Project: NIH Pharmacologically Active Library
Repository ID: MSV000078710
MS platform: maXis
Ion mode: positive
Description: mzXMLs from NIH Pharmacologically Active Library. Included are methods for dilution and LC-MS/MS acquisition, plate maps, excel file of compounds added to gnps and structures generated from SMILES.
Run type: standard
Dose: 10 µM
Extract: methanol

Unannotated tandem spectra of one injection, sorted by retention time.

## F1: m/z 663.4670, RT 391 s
# ProductMz	RA
663.465	100
656.804	2
645.832	2
644.851	2
637.875	2
610.944	2
571.254	2
531.253	2
529.658	2
508.271	2
491.684	2
482.256	2
481.261	3
455.029	2
442.100	2
438.067	2
406.119	2
405.261	2
389.703	2
383.139	2
379.196	2
378.310	2
373.390	3
364.965	2
347.045	2
329.197	2
327.081	2
316.102	3
313.940	2
311.293	2
309.200	8
303.158	3
233.041	2
199.099	2
184.811	2
51.940	2

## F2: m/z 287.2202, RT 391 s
# ProductMz	RA
285.196	26
279.996	22
253.133	26
250.909	51
243.138	24
229.086	38
224.238	27
210.125	23
199.155	30
198.131	25
196.783	16
196.114	17
195.095	29
188.980	41
186.781	20
185.117	30
183.100	30
172.106	24
171.105	39
161.100	33
112.136	19
112.121	63
111.115	100
99.903	32

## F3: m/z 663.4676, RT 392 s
# ProductMz	RA
663.464	100
661.750	2
628.583	2
568.379	2
566.653	2
562.812	3
551.323	2
542.862	2
536.620	2
508.136	2
495.270	2
488.859	2
481.257	2
463.817	3
455.088	2
454.350	2
453.251	2
439.363	2
439.192	2
433.915	2
385.392	2
383.149	3
376.330	2
364.216	2
342.065	2
337.833	2
327.082	2
325.904	2
309.204	4
297.205	2
279.061	2
254.055	2
252.874	2
181.034	2
161.129	2
105.078	2

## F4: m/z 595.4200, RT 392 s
# ProductMz	RA
595.413	12
593.593	13
593.356	11
592.513	9
592.440	11
569.271	9
553.324	13
536.233	9
497.154	8
472.222	8
442.288	14
408.264	10
391.098	10
388.246	9
350.196	11
322.242	11
311.198	10
310.204	24
310.132	12
309.201	100
309.160	10
307.187	10
306.173	8
295.198	11
283.126	14
274.891	11
267.031	13
258.001	14
235.087	11
231.030	16
221.131	11
217.024	17
177.100	11
169.080	11
135.086	12
133.082	12

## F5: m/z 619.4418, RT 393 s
# ProductMz	RA
619.437	100
617.687	2
585.571	2
575.414	2
569.547	3
561.491	2
561.156	2
560.011	2
545.012	3
531.381	3
526.460	3
507.373	2
472.832	2
437.234	2
432.759	2
417.135	3
408.662	4
389.282	2
375.188	3
372.260	2
368.964	3
358.073	2
347.846	2
341.270	2
321.760	2
309.196	2
308.077	2
297.241	2
261.962	3
180.133	2
179.074	2
147.115	2
135.111	3
133.090	2
117.066	2
111.118	4

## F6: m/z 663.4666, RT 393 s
# ProductMz	RA
663.465	100
644.440	12
568.725	13
537.385	11
515.913	14
500.273	17
499.357	13
498.561	23
496.241	13
495.253	13
439.212	10
437.300	12
410.950	15
401.838	15
385.184	18
383.128	14
378.166	12
377.176	11
360.174	12
350.811	11
325.214	16
321.185	11
315.171	15
309.221	11
306.207	10
267.222	10
256.134	19
255.905	12
243.088	15
182.895	14
158.966	16
140.891	14
111.044	14
107.084	12
105.864	14
102.980	17

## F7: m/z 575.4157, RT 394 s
# ProductMz	RA
575.411	100
572.666	5
567.463	5
532.817	4
521.516	4
516.537	4
506.342	4
487.310	4
481.676	3
473.018	4
457.490	3
435.848	4
422.501	5
405.236	6
404.119	6
393.191	4
377.199	6
372.159	5
358.141	3
346.889	4
340.075	5
330.281	4
309.199	5
306.030	4
305.964	6
301.143	4
294.801	5
293.166	5
291.220	6
290.212	4
221.154	5
174.130	5
140.950	5
140.917	4
122.151	5

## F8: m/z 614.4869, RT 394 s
# ProductMz	RA
610.618	12
592.429	74
576.670	70
575.437	57
450.822	17
415.258	46
395.990	28
386.236	45
368.341	83
311.291	43
311.240	62
311.212	70
305.122	57
292.683	29
276.907	77
273.710	39
213.017	42
186.123	52
177.113	57
176.870	64
133.083	100
127.890	52

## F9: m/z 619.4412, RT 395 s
# ProductMz	RA
619.437	100
617.477	5
614.712	5
605.352	6
603.121	4
582.064	5
553.009	5
549.187	8
511.672	5
501.436	6
500.358	5
497.739	5
466.680	8
454.001	6
439.250	7
412.978	4
380.903	4
377.752	5
373.239	5
371.154	4
355.190	5
353.141	5
344.971	4
343.214	7
335.189	4
335.091	6
331.200	5
301.181	5
285.865	4
275.108	5
245.175	8
218.919	4
186.101	4
157.074	5
148.128	5
107.962	6

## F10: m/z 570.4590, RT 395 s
# ProductMz	RA
568.454	35
568.231	30
552.443	31
501.753	39
477.261	33
400.737	27
394.356	26
387.892	35
369.365	44
368.352	85
365.166	24
354.334	33
346.855	26
342.027	26
312.297	38
311.291	100
309.224	41
309.200	31
301.147	43
298.270	30
292.233	26
273.993	36
264.937	24
243.734	54
228.153	37
205.965	47
177.114	38
171.058	37
140.957	41
133.103	34
133.084	26
123.113	63
118.076	29
117.957	41
117.038	31
102.088	41

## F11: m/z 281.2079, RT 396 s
# ProductMz	RA
254.138	15
232.112	12
224.145	19
212.146	23
208.101	22
207.089	19
176.048	31
150.021	24
149.023	100
146.963	6
135.123	28
121.024	53
116.973	27

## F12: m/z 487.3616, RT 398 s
# ProductMz	RA
487.357	100
485.379	2
475.450	2
459.843	3
453.073	4
450.281	2
449.273	3
447.966	2
447.161	2
445.311	2
427.253	2
415.032	2
403.184	3
401.722	4
377.419	3
355.119	3
350.859	2
330.769	2
324.705	2
322.146	2
317.898	2
314.797	3
311.760	2
297.195	2
288.858	3
264.280	2
255.876	3
207.120	3
206.196	3
190.054	3
185.881	3
170.969	3
151.855	2
